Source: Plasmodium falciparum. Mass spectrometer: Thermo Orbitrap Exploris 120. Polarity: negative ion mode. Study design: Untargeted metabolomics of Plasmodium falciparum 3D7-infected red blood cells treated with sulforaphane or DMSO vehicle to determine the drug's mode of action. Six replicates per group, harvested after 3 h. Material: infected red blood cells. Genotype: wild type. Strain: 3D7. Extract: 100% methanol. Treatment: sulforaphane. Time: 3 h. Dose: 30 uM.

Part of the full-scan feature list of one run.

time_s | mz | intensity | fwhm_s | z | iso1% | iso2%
771 | 771.743 | 1.1e6 | 57 | 1 | 15 | -
772 | 122.968 | 1.1e7 | 4 | 1 | 1 | -
772 | 359.891 | 9.6e5 | 6 | - | - | -
772 | 293.920 | 9.3e5 | 10 | - | - | -
772 | 253.927 | 8.9e5 | 4 | - | - | -
772 | 187.955 | 8.0e5 | 9 | - | - | -
772 | 277.925 | 7.4e5 | 6 | - | - | -
773 | 400.868 | 1.5e7 | 37 | 1 | 4 | -
773 | 100.986 | 9.7e6 | 18 | - | - | -
773 | 268.924 | 5.7e6 | 36 | 1 | 3 | 2
773 | 612.797 | 4.7e6 | 49 | 1 | 9 | -
773 | 206.950 | 4.3e6 | 39 | - | - | -
773 | 506.832 | 3.8e6 | 36 | 1 | 6 | -
773 | 824.725 | 3.4e6 | 55 | - | - | -
773 | 166.957 | 2.5e6 | 13 | - | - | -
773 | 546.825 | 2.3e6 | 39 | 1 | 7 | 3
773 | 632.793 | 1.4e6 | 61 | - | - | -
774 | 228.932 | 2.2e7 | 37 | 1 | 2 | 1
774 | 334.896 | 1.3e7 | 35 | 1 | 4 | -
774 | 294.904 | 8.1e6 | 35 | - | - | -
774 | 188.939 | 7.9e6 | 14 | - | - | -
774 | 162.960 | 6.5e6 | 35 | - | - | -
774 | 440.860 | 5.5e6 | 35 | 1 | 5 | 3
774 | 347.886 | 4.7e6 | 35 | 1 | 5 | -
774 | 184.968 | 4.6e6 | 24 | 1 | 3 | -
774 | 367.882 | 4.5e6 | 41 | 1 | 6 | -
774 | 312.914 | 4.2e6 | 35 | - | - | -
774 | 80.012 | 1.7e6 | 27 | - | - | -
774 | 665.779 | 1.7e6 | 60 | - | - | -
774 | 144.975 | 1.3e6 | 12 | - | - | -
774 | 844.720 | 7.8e5 | 55 | - | - | -
775 | 579.811 | 8.1e5 | 63 | - | - | -
777 | 140.978 | 6.8e6 | 42 | - | - | -
777 | 559.814 | 1.3e6 | 60 | - | - | -
779 | 930.690 | 2.0e6 | 56 | 1 | 12 | -
780 | 171.960 | 8.6e5 | 4 | - | - | -
782 | 94.981 | 2.2e6 | 6 | - | - | -
783 | 738.757 | 1.1e6 | 59 | - | - | -
784 | 122.968 | 9.2e6 | 15 | - | - | -
785 | 100.986 | 8.6e6 | 5 | - | - | -
785 | 179.056 | 9.2e5 | 13 | 1 | 6 | -
788 | 166.957 | 1.9e6 | 5 | - | - | -
793 | 94.981 | 2.4e6 | 10 | - | - | -
794 | 116.929 | 3.3e6 | 4 | - | - | -
794 | 194.906 | 2.4e6 | 4 | - | - | -
798 | 100.986 | 5.7e6 | 4 | - | - | -
800 | 116.929 | 1.7e6 | 4 | - | - | -
802 | 94.981 | 2.4e6 | 10 | - | - | -
807 | 194.906 | 2.1e6 | 4 | - | - | -
809 | 91.022 | 1.1e6 | 97 | - | - | -
819 | 194.906 | 5.6e6 | 4 | - | - | -
819 | 116.929 | 2.4e6 | 4 | - | - | -
819 | 569.265 | 9.6e5 | 4 | 1 | 32 | -
819 | 195.906 | 7.9e5 | 4 | - | - | -
820 | 94.981 | 2.7e6 | 18 | - | - | -
820 | 89.024 | 1.5e6 | 61 | - | - | -
826 | 94.981 | 2.7e6 | 6 | - | - | -
829 | 94.981 | 2.6e6 | 4 | - | - | -
832 | 94.981 | 2.6e6 | 5 | - | - | -
832 | 96.960 | 7.6e5 | 9 | - | - | -
835 | 194.906 | 4.3e6 | 7 | - | - | -
835 | 569.265 | 1.9e6 | 6 | 1 | 35 | -
835 | 116.929 | 1.7e6 | 6 | - | - | -
838 | 133.014 | 2.4e6 | 23 | 1 | 4 | 1
838 | 96.960 | 1.4e6 | 9 | - | - | -
838 | 189.040 | 1.2e6 | 6 | 1 | 7 | -
844 | 514.325 | 6.7e6 | 34 | 1 | 24 | 4
844 | 94.981 | 2.9e6 | 10 | - | - | -
844 | 487.306 | 2.1e6 | 34 | 1 | 25 | 31
851 | 194.906 | 2.2e6 | 4 | - | - | -
851 | 116.929 | 1.1e6 | 3 | - | - | -
852 | 94.981 | 2.6e6 | 9 | - | - | -
852 | 91.022 | 1.1e6 | 40 | 1 | 3 | 6
854 | 513.329 | 2.3e6 | 90 | - | - | -
855 | 116.960 | 1.9e6 | 6 | - | - | -
858 | 95.986 | 1.6e6 | 6 | - | - | -
862 | 116.960 | 3.7e6 | 5 | - | - | -
864 | 95.986 | 3.5e6 | 8 | - | - | -
864 | 72.970 | 1.8e6 | 8 | - | - | -
866 | 116.960 | 5.9e6 | 8 | - | - | -
866 | 451.329 | 9.5e6 | 67 | 1 | 26 | 4
866 | 677.497 | 2.4e6 | 47 | - | - | -
868 | 512.685 | 6.8e5 | 30 | - | - | -
869 | 72.970 | 2.4e6 | 6 | - | - | -
869 | 154.915 | 1.0e6 | 15 | - | - | -
869 | 238.859 | 9.8e5 | 24 | - | - | -
869 | 678.501 | 9.3e5 | 43 | - | - | -
869 | 336.817 | 8.8e5 | 28 | - | - | -
870 | 236.861 | 4.9e6 | 26 | - | - | -
871 | 116.960 | 6.0e6 | 6 | - | - | -
871 | 292.828 | 1.6e6 | 31 | - | - | -
872 | 95.986 | 3.9e6 | 14 | - | - | -
872 | 160.949 | 2.5e6 | 23 | 1 | 2 | 6
872 | 139.976 | 1.6e6 | 24 | - | - | -
872 | 374.773 | 1.2e6 | 32 | 1 | 4 | 34
872 | 198.905 | 1.1e6 | 20 | - | - | -
873 | 72.970 | 2.4e6 | 14 | - | - | -
877 | 225.161 | 2.5e6 | 118 | - | - | -
878 | 94.981 | 2.1e6 | 7 | - | - | -
884 | 94.981 | 2.4e6 | 6 | - | - | -
889 | 91.022 | 9.3e5 | 12 | - | - | -
895 | 487.306 | 1.7e6 | 38 | - | - | -
897 | 194.906 | 1.5e6 | 4 | - | - | -
899 | 94.981 | 3.6e6 | 6 | - | - | -
899 | 514.324 | 3.3e6 | 25 | - | - | -
901 | 515.328 | 8.2e5 | 25 | - | - | -
905 | 94.981 | 3.6e6 | 13 | - | - | -
905 | 89.024 | 1.5e6 | 8 | - | - | -
910 | 133.014 | 9.2e5 | 25 | - | - | -
913 | 318.858 | 1.3e6 | 7 | - | - | -
918 | 94.981 | 3.4e6 | 8 | - | - | -
922 | 116.929 | 1.8e6 | 15 | - | - | -
922 | 189.040 | 1.1e6 | 23 | - | - | -
924 | 191.020 | 2.8e6 | 12 | - | - | -
925 | 194.906 | 2.9e6 | 26 | - | - | -
925 | 116.929 | 1.7e6 | 10 | - | - | -
926 | 238.892 | 2.3e7 | 6 | 1 | 0 | 2
926 | 260.874 | 1.1e6 | 10 | - | - | -
926 | 96.960 | 1.1e6 | 8 | - | - | -
926 | 316.869 | 9.0e5 | 6 | - | - | -
926 | 478.791 | 8.4e5 | 6 | - | - | -
928 | 91.022 | 1.1e6 | 35 | - | - | -
929 | 133.014 | 1.3e6 | 44 | 1 | 4 | -
934 | 89.024 | 1.4e6 | 9 | - | - | -
935 | 94.981 | 2.8e6 | 7 | - | - | -
938 | 94.981 | 2.9e6 | 4 | - | - | -
941 | 172.958 | 7.3e5 | 10 | - | - | -
947 | 89.024 | 1.5e6 | 20 | - | - | -
948 | 94.981 | 3.3e6 | 19 | - | - | -
948 | 145.098 | 1.9e6 | 11 | 1 | 6 | -
949 | 451.329 | 1.9e6 | 27 | 1 | 27 | 4
949 | 172.958 | 8.2e5 | 7 | - | - | -
950 | 91.022 | 1.2e6 | 68 | - | - | -
958 | 116.929 | 1.3e6 | 9 | - | - | -
958 | 133.014 | 7.4e5 | 16 | - | - | -
964 | 172.958 | 1.1e6 | 17 | - | - | -
965 | 94.981 | 3.6e6 | 6 | - | - | -
966 | 89.024 | 1.6e6 | 11 | - | - | -
971 | 194.906 | 3.8e6 | 6 | - | - | -
974 | 89.024 | 1.5e6 | 10 | - | - | -
980 | 94.981 | 3.1e6 | 12 | - | - | -
986 | 116.929 | 7.5e5 | 11 | - | - | -
987 | 94.981 | 3.1e6 | 4 | - | - | -
988 | 189.040 | 8.8e5 | 67 | - | - | -
989 | 89.024 | 1.6e6 | 12 | - | - | -
990 | 94.981 | 3.9e6 | 6 | - | - | -
997 | 371.219 | 1.5e6 | 109 | - | - | -
1000 | 385.234 | 2.3e6 | 107 | 1 | 20 | 3
1001 | 89.024 | 1.5e6 | 19 | - | - | -
1002 | 173.104 | 2.1e6 | 18 | 1 | 6 | -
1003 | 94.981 | 3.8e6 | 4 | - | - | -
1003 | 89.024 | 1.6e6 | 5 | - | - | -
1003 | 166.984 | 9.2e5 | 55 | 1 | 2 | -
1006 | 94.981 | 3.7e6 | 16 | - | - | -
1006 | 172.958 | 1.8e6 | 48 | - | - | -
1014 | 116.929 | 7.6e5 | 7 | - | - | -
1016 | 172.958 | 1.6e6 | 19 | - | - | -
1016 | 89.024 | 1.5e6 | 11 | - | - | -
1018 | 194.906 | 5.1e6 | 4 | - | - | -
1018 | 116.929 | 1.1e6 | 3 | - | - | -
1018 | 195.906 | 8.4e5 | 4 | 1 | 7 | -
1021 | 94.981 | 3.3e6 | 10 | - | - | -
1023 | 91.022 | 1.1e6 | 37 | - | - | -
1028 | 89.024 | 1.5e6 | 9 | - | - | -
1030 | 94.981 | 3.1e6 | 6 | - | - | -
1033 | 94.981 | 2.9e6 | 6 | - | - | -
1035 | 89.024 | 1.4e6 | 4 | - | - | -
1037 | 94.981 | 3.2e6 | 6 | - | - | -
1038 | 194.906 | 8.1e6 | 4 | - | - | -
1038 | 116.929 | 3.2e6 | 4 | - | - | -
1038 | 195.906 | 1.2e6 | 4 | 1 | 7 | -
1040 | 94.981 | 2.8e6 | 8 | - | - | -
1047 | 89.024 | 1.4e6 | 6 | - | - | -
1049 | 172.958 | 1.0e6 | 8 | - | - | -
1049 | 89.024 | 1.4e6 | 4 | - | - | -
1058 | 89.024 | 1.3e6 | 7 | - | - | -
1062 | 94.981 | 5.9e6 | 4 | - | - | -
1063 | 172.958 | 3.0e6 | 6 | - | - | -
1063 | 467.141 | 1.9e6 | 6 | 1 | 20 | 5
1063 | 208.935 | 1.1e6 | 4 | - | - | -
1063 | 232.925 | 9.3e5 | 4 | - | - | -
1063 | 251.096 | 6.9e5 | 6 | 1 | 10 | -
1065 | 194.906 | 5.6e6 | 5 | - | - | -
1065 | 272.883 | 1.3e6 | 5 | - | - | -
1065 | 195.906 | 8.7e5 | 4 | 1 | 7 | -
1067 | 293.176 | 9.4e6 | 13 | 1 | 18 | 1
1069 | 123.902 | 8.7e5 | 5 | - | - | -
1072 | 487.306 | 2.3e6 | 11 | 1 | 24 | 34
1072 | 385.172 | 7.7e5 | 14 | 1 | 18 | 9
1072 | 192.083 | 1.5e6 | 8 | 2 | 13 | -
1072 | 185.075 | 8.0e5 | 11 | 2 | 17 | -
1073 | 91.022 | 9.8e5 | 100 | - | - | -
1076 | 114.936 | 1.1e6 | 6 | - | - | -
1078 | 144.965 | 1.0e7 | 6 | - | - | -
1078 | 94.981 | 9.1e6 | 10 | - | - | -
1079 | 514.324 | 9.0e6 | 12 | 1 | 28 | 5
1080 | 114.936 | 1.5e6 | 4 | - | - | -
1083 | 82.167 | 7.0e5 | 9 | - | - | -
1083 | 166.054 | 1.5e6 | 48 | - | - | -
1084 | 82.616 | 1.0e6 | 11 | - | - | -
